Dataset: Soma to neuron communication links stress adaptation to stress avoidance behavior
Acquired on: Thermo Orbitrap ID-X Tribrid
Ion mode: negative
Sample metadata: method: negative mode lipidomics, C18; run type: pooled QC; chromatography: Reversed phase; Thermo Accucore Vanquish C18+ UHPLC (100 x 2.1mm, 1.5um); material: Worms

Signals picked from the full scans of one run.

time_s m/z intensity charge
37 263.950 5.0e4 -
39 473.283 2.8e5 1
39 460.136 1.5e5 -
39 282.084 1.3e5 -
39 341.099 1.2e5 -
39 436.247 1.1e5 -
39 293.180 9.3e4 -
39 313.098 6.3e4 -
39 325.184 6.1e4 -
39 477.151 5.5e4 -
39 332.059 5.5e4 -
39 323.090 5.2e4 -
39 365.101 5.1e4 -
39 254.078 4.8e4 -
39 395.148 4.4e4 -
41 353.013 3.4e5 -
41 274.039 3.3e5 -
41 355.110 3.1e5 1
41 275.069 1.1e5 -
41 293.080 1.1e5 -
41 333.111 9.4e4 -
41 365.137 6.5e4 -
41 309.134 5.4e4 -
41 409.163 5.2e4 -
41 349.106 5.1e4 -
41 335.126 4.9e4 -
41 325.106 4.8e4 -
41 277.085 4.7e4 -
42 382.129 1.7e5 -
42 263.069 9.0e4 -
42 351.121 8.1e4 -
42 300.182 8.1e4 -
42 298.943 7.7e4 -
42 393.168 6.2e4 -
42 311.127 5.3e4 -
44 296.082 2.0e5 -
44 356.103 1.3e5 -
44 501.234 4.9e4 -
45 333.149 1.4e5 -
45 267.124 1.1e5 -
45 277.108 9.6e4 -
45 295.118 9.5e4 -
45 494.335 8.3e4 -
45 285.182 7.8e4 -
45 265.108 7.1e4 -
45 291.124 4.7e4 -
45 251.092 4.4e4 -
47 351.203 3.7e5 1
47 297.134 2.9e5 -
47 414.213 2.2e5 -
47 346.195 2.2e5 -
47 256.155 1.6e5 -
47 307.011 1.2e5 -
47 319.155 7.9e4 -
47 275.129 6.0e4 -
47 334.166 6.0e4 -
49 485.193 2.2e5 1
49 255.160 1.7e5 -
49 282.171 9.2e4 -
49 314.233 8.1e4 -
49 659.413 5.2e4 -
49 297.084 4.6e4 -
50 279.124 2.8e5 1
50 253.144 2.4e5 1
50 331.212 2.4e5 -
50 274.039 2.2e5 -
50 269.139 1.7e5 -
50 397.157 1.7e5 -
50 297.171 1.3e5 -
50 302.985 1.2e5 -
50 397.140 1.2e5 -
50 316.213 7.0e4 -
50 687.408 6.8e4 -
50 639.445 6.1e4 -
50 673.429 5.6e4 -
50 443.146 5.3e4 -
50 625.429 4.8e4 -
52 271.191 3.4e5 -
52 274.181 3.4e5 1
52 263.129 2.6e5 1
52 256.192 2.4e5 -
52 424.176 1.9e5 1
52 281.139 1.9e5 -
52 251.129 1.3e5 -
52 288.197 1.2e5 -
52 460.136 1.1e5 -
52 259.087 8.5e4 -
52 339.181 7.0e4 -
52 365.197 6.8e4 -
52 543.198 6.4e4 -
52 347.186 6.3e4 -
52 399.154 6.0e4 -
52 381.029 5.7e4 -
53 285.171 1.5e5 -
53 265.144 1.3e5 -
53 257.176 1.3e5 -
53 267.160 1.2e5 -
53 399.275 8.4e4 -
53 317.000 8.1e4 -
53 420.166 7.4e4 -
53 413.254 7.0e4 -
53 340.213 6.5e4 -
55 385.259 9.6e4 -
55 285.029 9.4e4 -
55 506.252 8.7e4 -
55 251.077 8.5e4 -
55 375.239 7.6e4 -
55 383.207 7.3e4 -
55 276.197 6.6e4 -
56 311.081 2.4e5 -
56 826.543 1.9e5 1
56 347.057 1.8e5 -
56 457.139 7.6e4 -
56 349.054 7.5e4 -
56 371.102 6.7e4 -
56 279.160 6.0e4 -
56 362.172 5.4e4 -
56 397.223 5.1e4 -
56 471.154 5.1e4 -
56 270.179 4.9e4 -
56 261.103 4.3e4 -
58 374.076 1.1e5 -
58 281.176 9.2e4 -
58 323.186 9.2e4 -
58 425.073 7.6e4 -
58 282.207 5.6e4 -
58 250.156 5.6e4 -
58 257.067 4.6e4 -
59 309.171 3.9e5 -
59 377.003 3.5e5 1
59 439.999 8.0e4 -
59 381.228 6.7e4 -
59 300.963 6.6e4 -
59 367.212 6.6e4 -
59 454.051 6.1e4 -
59 254.220 5.3e4 -
59 411.238 5.2e4 -
61 375.042 3.1e5 1
61 294.179 3.1e5 -
61 465.234 2.6e5 1
61 251.165 9.8e4 -
61 359.244 7.6e4 -
61 344.244 6.5e4 -
61 413.290 5.9e4 -
61 445.186 5.3e4 -
61 455.301 4.4e4 -
62 297.047 1.6e5 -
62 273.171 1.1e5 -
62 385.063 8.9e4 -
62 375.179 6.4e4 -
64 445.066 2.3e5 -
64 313.097 1.4e5 -
64 534.227 1.2e5 -
64 498.262 9.7e4 -
64 371.244 9.6e4 -
64 383.244 9.1e4 -
64 399.166 7.1e4 -
64 310.174 7.0e4 -
64 274.101 5.2e4 -
65 508.267 1.3e5 -
65 317.197 1.2e5 -
65 369.228 9.6e4 -
65 543.223 9.4e4 -
65 295.155 7.6e4 -
65 531.245 6.9e4 -
65 551.271 6.8e4 -
65 357.014 5.9e4 -
67 422.231 3.6e5 -
67 294.069 3.3e5 -
67 437.240 3.2e5 -
67 295.067 2.7e5 -
67 297.107 2.1e5 -
67 269.176 1.9e5 -
67 376.188 1.6e5 -
67 299.006 1.6e5 -
67 487.218 1.1e5 -
67 353.091 9.9e4 -
67 533.260 8.9e4 -
67 420.250 8.8e4 -
67 290.140 8.8e4 -
67 579.302 7.2e4 -
67 545.296 5.9e4 -
67 455.265 5.9e4 -
67 457.317 5.9e4 -
67 330.164 5.8e4 -
68 416.022 2.9e5 -
68 450.176 2.8e5 -
68 328.166 2.4e5 -
68 410.231 2.0e5 -
68 283.155 1.7e5 -
68 327.181 1.6e5 -
68 325.166 1.5e5 -
68 427.055 1.5e5 -
68 329.233 1.3e5 -
68 299.081 1.1e5 -
68 311.186 1.1e5 -
68 441.322 1.1e5 -
68 347.134 1.1e5 -
68 387.238 1.0e5 -
68 373.008 1.0e5 -
